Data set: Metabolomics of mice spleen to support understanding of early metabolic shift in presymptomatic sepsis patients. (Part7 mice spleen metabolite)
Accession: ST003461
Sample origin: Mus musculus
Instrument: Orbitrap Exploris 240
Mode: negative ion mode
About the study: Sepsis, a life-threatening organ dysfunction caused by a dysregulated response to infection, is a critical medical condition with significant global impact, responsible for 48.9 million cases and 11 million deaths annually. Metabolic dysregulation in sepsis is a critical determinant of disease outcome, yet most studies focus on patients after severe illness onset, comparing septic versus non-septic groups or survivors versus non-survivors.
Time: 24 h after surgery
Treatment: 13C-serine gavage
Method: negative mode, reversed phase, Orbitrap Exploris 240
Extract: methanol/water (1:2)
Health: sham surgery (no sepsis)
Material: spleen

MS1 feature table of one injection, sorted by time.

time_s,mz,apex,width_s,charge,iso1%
307,324.168,1.2e5,3,-,-
307,345.080,1.1e5,3,-,-
307,313.971,9.5e4,3,-,-
307,190.018,7.7e4,3,-,-
307,428.015,7.6e4,3,-,-
307,318.061,6.7e4,3,-,-
307,286.026,6.3e4,3,-,-
307,382.010,6.0e4,4,-,-
307,416.978,6.0e4,3,-,-
308,327.987,3.9e5,3,-,-
308,300.042,2.2e5,3,-,-
308,301.050,2.0e5,3,-,-
308,554.222,1.8e5,3,-,-
308,478.129,1.7e5,3,-,-
308,326.998,1.7e5,3,-,-
308,291.021,1.7e5,3,-,-
308,290.013,1.3e5,3,-,-
308,344.052,1.1e5,3,-,-
308,328.995,1.0e5,3,-,-
308,317.094,9.8e4,3,-,-
308,348.995,8.1e4,3,-,-
308,414.034,7.9e4,3,-,-
308,339.838,7.8e4,54,-,-
308,404.006,7.7e4,3,-,-
308,359.024,7.0e4,3,-,-
308,334.023,6.7e4,3,-,-
308,359.230,5.3e4,3,-,-
308,172.868,1.2e5,7,-,-
308,332.147,1.0e5,3,-,-
308,446.980,6.7e4,3,-,-
308,223.902,5.0e4,8,-,-
309,237.088,3.7e5,3,-,-
309,215.869,3.0e5,7,-,-
309,125.873,2.9e5,7,-,-
309,136.910,2.3e5,7,-,-
309,180.900,2.0e5,7,-,-
309,423.037,1.7e5,3,-,-
309,127.870,1.6e5,7,-,-
309,128.878,1.3e5,7,-,-
309,413.008,1.3e5,3,-,-
309,378.039,1.1e5,3,-,-
309,385.257,9.6e4,3,-,-
309,326.830,9.2e4,7,-,-
309,402.980,7.0e4,3,-,-
309,197.890,5.7e4,7,-,-
309,258.916,5.6e4,7,-,-
309,153.900,5.6e4,8,-,-
309,309.113,5.5e4,3,-,-
309,483.221,5.5e4,3,-,-
309,375.188,4.9e4,2,-,-
310,294.110,3.3e5,3,-,-
310,221.842,8.4e4,11,-,-
310,273.065,5.9e4,5,-,-
310,465.211,6.5e4,5,-,-
311,397.008,3.7e5,3,1,13
311,212.104,3.5e5,3,1,8
311,411.920,3.0e5,3,-,-
311,287.055,2.4e5,3,-,-
311,319.066,2.0e5,3,-,-
311,337.137,2.0e5,3,-,-
311,320.147,1.8e5,3,-,-
311,256.955,1.3e5,21,-,-
311,367.048,1.3e5,3,-,-
311,343.198,9.3e4,3,-,-
311,419.063,8.9e4,3,-,-
311,289.052,7.8e4,2,-,-
311,339.053,6.6e4,3,-,-
311,464.996,5.6e4,3,-,-
311,394.006,5.5e4,3,-,-
311,496.935,5.2e4,3,-,-
312,413.917,3.0e5,3,-,-
312,415.914,9.7e4,3,-,-
312,288.157,8.7e4,3,-,-
312,398.950,8.7e4,3,-,-
312,379.937,6.4e4,3,-,-
312,315.167,5.6e4,3,-,-
312,857.955,8.0e4,3,2,84
312,255.822,5.7e4,7,-,-
312,373.173,5.0e4,3,-,-
313,553.238,2.1e5,2,1,28
313,217.866,2.0e5,4,-,-
313,219.845,1.4e5,17,-,-
313,522.269,8.8e4,3,-,-
313,205.840,7.7e4,15,-,-
313,326.830,7.0e4,3,3,53
314,329.220,4.3e5,3,1,16
314,402.113,3.2e5,3,1,17
314,308.125,3.1e5,3,-,-
314,351.116,1.1e5,3,-,-
314,313.971,4.4e5,3,-,-
314,324.097,2.2e5,3,1,11
314,287.034,2.1e5,3,-,-
314,286.026,1.8e5,3,-,-
314,428.137,1.4e5,3,-,-
314,277.005,1.3e5,3,-,-
314,275.997,1.3e5,3,-,-
314,288.120,1.3e5,3,-,-
314,371.071,1.2e5,3,-,-
314,312.982,1.2e5,3,-,-
314,400.018,8.0e4,3,-,-
314,334.980,7.6e4,3,-,-
314,389.990,7.5e4,3,-,-
314,143.119,7.0e4,3,-,-
314,330.036,6.7e4,3,-,-
314,355.235,6.6e4,4,-,-
314,315.968,6.2e4,3,-,-
314,255.096,6.0e4,3,-,-
315,412.020,4.4e5,3,1,15
315,302.066,4.1e5,3,-,-
315,454.206,3.5e5,3,-,-
315,329.085,3.0e5,3,-,-
315,304.063,1.4e5,3,-,-
315,366.014,1.2e5,3,-,-
315,401.991,1.1e5,3,-,-
315,742.320,8.6e4,3,-,-
315,118.993,7.7e4,172,-,-
315,510.126,7.6e4,2,-,-
315,449.215,7.3e4,3,-,-
316,411.012,3.8e5,3,-,-
316,633.111,1.8e5,2,-,-
316,334.077,1.7e5,3,-,-
316,343.198,1.6e5,3,-,-
316,390.955,1.2e5,4,1,26
316,725.846,8.2e4,2,-,-
316,511.945,7.3e4,3,-,-
316,85.947,5.9e4,7,-,-
316,426.931,5.9e4,3,-,-
316,402.980,5.4e4,4,-,-
316,480.008,5.0e4,3,-,-
316,721.200,5.0e4,3,-,-
316,396.047,4.9e4,3,-,-
316,400.983,1.7e5,4,-,-
316,362.042,1.2e5,3,-,-
317,125.873,2.5e5,4,-,-
317,127.870,1.6e5,4,-,-
317,908.475,1.0e5,3,1,49
317,207.837,7.0e4,5,-,-
317,249.136,6.5e4,3,-,-
318,344.183,2.6e5,3,-,-
318,385.997,1.9e5,3,-,-
318,396.026,1.8e5,3,-,-
318,331.178,1.7e5,3,-,-
318,375.969,1.6e5,3,-,-
318,377.966,1.0e5,3,-,-
318,123.902,6.5e4,5,-,-
318,659.301,2.1e5,3,1,32
318,233.097,2.0e5,3,-,-
318,357.961,9.3e4,3,-,-
319,341.013,4.1e5,3,1,10
319,315.065,4.1e5,3,-,-
319,305.036,4.1e5,3,1,14
319,314.057,2.3e5,3,-,-
319,358.067,1.6e5,3,-,-
319,331.109,1.5e5,3,-,-
319,304.028,1.5e5,3,-,-
319,317.065,1.2e5,3,-,-
319,460.995,1.2e5,3,1,22
319,329.133,1.2e5,3,-,-
319,216.137,1.2e5,3,-,-
319,283.128,1.1e5,3,-,-
319,356.068,1.0e5,3,-,-
319,368.032,9.8e4,3,-,-
319,348.038,9.1e4,3,-,-
319,364.019,9.1e4,3,-,-
319,363.011,8.9e4,3,-,-
319,171.150,8.3e4,3,-,-
319,373.040,8.3e4,3,-,-
319,428.050,8.2e4,3,-,-
319,365.135,7.8e4,3,-,-
319,349.120,7.5e4,3,-,-
319,418.021,7.5e4,3,-,-
319,518.181,6.7e4,3,-,-
319,315.168,6.4e4,5,-,-
319,383.052,6.3e4,3,-,-
319,419.029,6.3e4,3,-,-
319,338.010,6.0e4,3,-,-
319,375.982,5.0e4,3,-,-
319,450.967,5.0e4,3,-,-
319,306.026,4.9e4,3,-,-
320,597.210,8.6e4,3,-,-
320,295.094,3.9e5,3,1,15
320,357.214,3.6e5,3,-,-
320,213.088,2.1e5,3,-,-
320,277.083,1.7e5,3,-,-
320,381.155,1.5e5,3,-,-
320,308.102,9.7e4,3,-,-
320,332.146,8.7e4,3,-,-
320,386.118,8.1e4,3,-,-
320,806.472,6.6e4,2,2,94
320,408.174,6.2e4,2,-,-
320,335.121,5.1e4,3,-,-
321,444.002,3.4e5,3,1,18
321,488.999,3.1e5,3,1,24
321,478.970,2.5e5,3,1,14
321,469.949,2.3e5,3,-,-
321,468.942,2.2e5,3,-,-
321,433.973,1.8e5,3,-,-
321,689.161,1.5e5,3,-,-
321,471.946,1.4e5,3,-,-
321,589.932,1.4e5,3,-,-
321,470.937,1.3e5,3,-,-
321,460.045,1.2e5,3,-,-
321,485.005,1.2e5,3,-,-
321,459.171,1.1e5,3,-,-
321,774.447,1.1e5,3,2,98
321,412.064,1.1e5,3,-,-
321,290.118,8.3e4,3,-,-
321,387.189,8.3e4,3,-,-
321,511.989,7.0e4,3,-,-
321,134.048,6.5e4,4,-,-
321,528.953,6.4e4,3,-,-
321,366.167,5.7e4,2,-,-
321,374.157,5.4e4,4,-,-
322,406.123,4.1e5,3,-,-
322,437.053,3.6e5,3,-,-
322,532.264,2.8e5,3,1,22
322,427.024,1.9e5,3,-,-
322,392.055,1.9e5,3,-,-
322,578.270,1.8e5,2,-,-
322,403.097,1.7e5,2,-,-
322,780.401,1.7e5,3,-,-
322,350.183,1.4e5,3,-,-
322,416.995,1.3e5,3,-,-
322,382.026,8.0e4,3,-,-
322,283.077,7.8e4,3,-,-
322,387.225,7.7e4,3,-,-
322,394.056,7.3e4,5,-,-
322,391.047,7.1e4,3,-,-
322,418.003,7.1e4,3,-,-
322,418.992,6.7e4,3,-,-
322,429.021,6.1e4,3,-,-
322,316.152,5.5e4,3,-,-
322,360.118,5.1e4,3,-,-
322,537.985,5.0e4,3,-,-
322,538.239,3.5e5,3,1,24
322,534.226,1.1e5,3,1,52
322,304.063,7.8e4,3,-,-
322,575.167,5.6e4,3,-,-
323,312.095,4.4e5,3,-,-
323,302.066,2.5e5,3,-,-
323,301.131,2.4e5,3,-,-
323,411.012,1.6e5,3,-,-
323,400.983,1.4e5,3,-,-
323,563.747,8.6e4,3,2,45
323,392.951,8.0e4,2,-,-
323,329.085,6.5e4,3,-,-
323,92.920,6.4e4,15,-,-
323,375.225,5.3e4,3,-,-
324,364.199,1.7e5,3,-,-
324,515.247,1.6e5,3,-,-
324,177.957,1.4e5,27,-,-
324,346.162,1.2e5,3,-,-
324,390.954,1.2e5,3,-,-
324,522.753,7.1e4,3,2,70
324,163.929,6.2e4,9,-,-
324,308.864,5.3e4,11,-,-
324,136.910,3.0e5,14,-,-
324,283.068,2.8e5,3,-,-
324,336.859,2.7e5,15,1,12
324,180.900,2.5e5,9,-,-
324,126.881,2.4e5,10,-,-
324,170.871,2.3e5,9,-,-
324,229.874,2.3e5,9,-,-
324,128.878,1.7e5,9,-,-
324,180.973,1.6e5,9,-,-
324,172.868,1.5e5,14,-,-
324,164.836,1.5e5,27,-,-
324,183.848,1.5e5,8,-,-
324,197.902,1.4e5,5,-,-
324,187.861,1.3e5,8,-,-
324,819.428,1.3e5,3,1,42
324,326.830,1.0e5,9,-,-
324,238.858,1.0e5,4,-,-
324,138.907,9.4e4,15,-,-
324,185.845,9.1e4,9,-,-
324,248.887,8.7e4,4,-,-
324,231.871,8.6e4,8,-,-
324,193.877,8.0e4,8,-,-
324,153.900,7.8e4,8,-,-
324,167.928,7.4e4,5,-,-
324,197.890,7.3e4,9,-,-
324,258.916,7.2e4,14,-,-
324,240.855,7.2e4,4,-,-
324,149.887,6.9e4,8,-,-
324,192.993,6.7e4,9,-,-
324,681.861,6.3e4,4,2,103
324,320.887,6.2e4,11,-,-
324,223.902,5.7e4,6,-,-
324,207.919,4.9e4,9,-,-
325,215.868,4.4e5,5,-,-
325,125.873,4.0e5,5,-,-
325,221.947,3.2e5,27,-,-
325,217.866,2.7e5,5,-,-
325,127.870,2.5e5,3,-,-
325,219.845,1.7e5,5,-,-
325,470.237,1.6e5,3,-,-
325,211.918,1.4e5,9,-,-
325,205.840,1.1e5,5,-,-
325,207.837,1.1e5,5,-,-
325,221.842,1.1e5,7,-,-
325,257.914,8.5e4,26,-,-
325,182.897,8.4e4,14,-,-
325,189.858,7.8e4,9,-,-
325,123.902,7.5e4,5,-,-
325,168.836,6.0e4,7,-,-
325,219.863,5.8e4,5,-,-
325,255.822,5.7e4,4,-,-
325,133.907,5.5e4,4,-,-
325,199.899,5.4e4,5,-,-
325,213.915,5.3e4,7,-,-
325,275.880,5.3e4,5,-,-
325,257.819,4.9e4,4,-,-
325,248.903,4.9e4,4,-,-
326,389.984,4.5e5,3,1,15
326,400.013,3.7e5,3,-,-
326,410.042,3.2e5,3,1,15
326,226.120,2.4e5,3,-,-
326,343.235,1.4e5,3,-,-
326,402.010,1.1e5,3,-,-
326,294.123,9.6e4,3,-,-
326,221.093,9.5e4,3,-,-
326,365.044,8.3e4,3,-,-
326,304.151,6.8e4,2,-,-
326,144.923,5.6e4,15,-,-
326,354.007,5.3e4,3,-,-
326,581.269,1.8e5,3,1,35
326,410.936,1.3e5,3,-,-
326,696.297,1.2e5,3,1,38
326,412.933,1.1e5,3,-,-
326,932.460,1.0e5,3,1,58
326,136.863,9.2e4,17,-,-
326,233.097,8.4e4,3,-,-
326,382.993,7.9e4,3,-,-
326,357.961,7.0e4,3,-,-
326,407.994,6.5e4,3,-,-
326,397.966,6.2e4,3,-,-
326,745.374,5.6e4,3,-,-
326,452.976,5.3e4,3,-,-
327,489.268,3.5e5,3,1,26
327,316.188,3.2e5,4,1,16
327,479.239,3.1e5,3,-,-
327,364.087,3.0e5,3,-,-
327,341.085,1.7e5,3,-,-
327,506.259,1.4e5,3,-,-
327,366.064,1.0e5,3,-,-
327,471.051,9.7e4,3,-,-
327,481.236,9.3e4,2,-,-
327,393.022,9.3e4,3,-,-
327,408.094,9.0e4,3,-,-
327,274.141,8.9e4,3,-,-
327,381.155,8.2e4,3,-,-
327,481.080,8.1e4,3,-,-
327,557.255,6.9e4,2,-,-
327,459.171,5.7e4,4,-,-
327,463.003,5.3e4,3,-,-
328,213.088,3.9e5,3,-,-
328,245.114,2.7e5,3,-,-
328,379.023,2.4e5,3,-,-
328,378.015,1.9e5,3,-,-
328,718.380,1.5e5,3,1,44
328,450.149,1.3e5,3,-,-
328,367.987,1.1e5,3,-,-
328,403.963,1.1e5,3,-,-
328,258.146,9.6e4,3,-,-
328,390.037,7.4e4,3,-,-
328,357.214,7.1e4,2,-,-
328,405.960,6.7e4,3,-,-
328,461.022,6.6e4,3,-,-
328,347.086,6.3e4,3,-,-
328,673.353,6.2e4,3,-,-
328,478.949,6.2e4,3,-,-
328,368.994,5.8e4,3,-,-
328,436.081,5.8e4,3,-,-
328,297.058,5.2e4,3,-,-
328,160.842,4.4e5,27,-,-
328,359.183,1.8e5,3,-,-
328,338.183,6.5e4,3,-,-
329,170.833,7.9e4,7,-,-
329,317.091,7.3e4,3,-,-
330,416.252,1.8e5,3,-,-
330,340.128,7.3e4,2,-,-
330,363.050,6.8e4,4,-,-
330,444.168,4.5e5,3,-,-
330,308.023,2.2e5,4,-,-
330,528.268,2.2e5,2,-,-
330,352.100,1.9e5,3,-,-
330,503.101,1.5e5,3,1,24
330,272.125,1.1e5,3,-,-
330,297.995,1.0e5,3,-,-
330,707.407,9.4e4,3,-,-
330,463.983,9.1e4,3,-,-
330,776.359,8.7e4,3,-,-
330,310.020,5.4e4,3,-,-
331,445.175,4.2e5,3,-,-
331,459.210,3.3e5,3,-,-
331,640.253,2.8e5,3,1,34
331,490.174,2.6e5,3,-,-
331,129.019,1.8e5,3,-,-
331,300.066,1.6e5,4,-,-
331,382.011,1.6e5,4,-,-
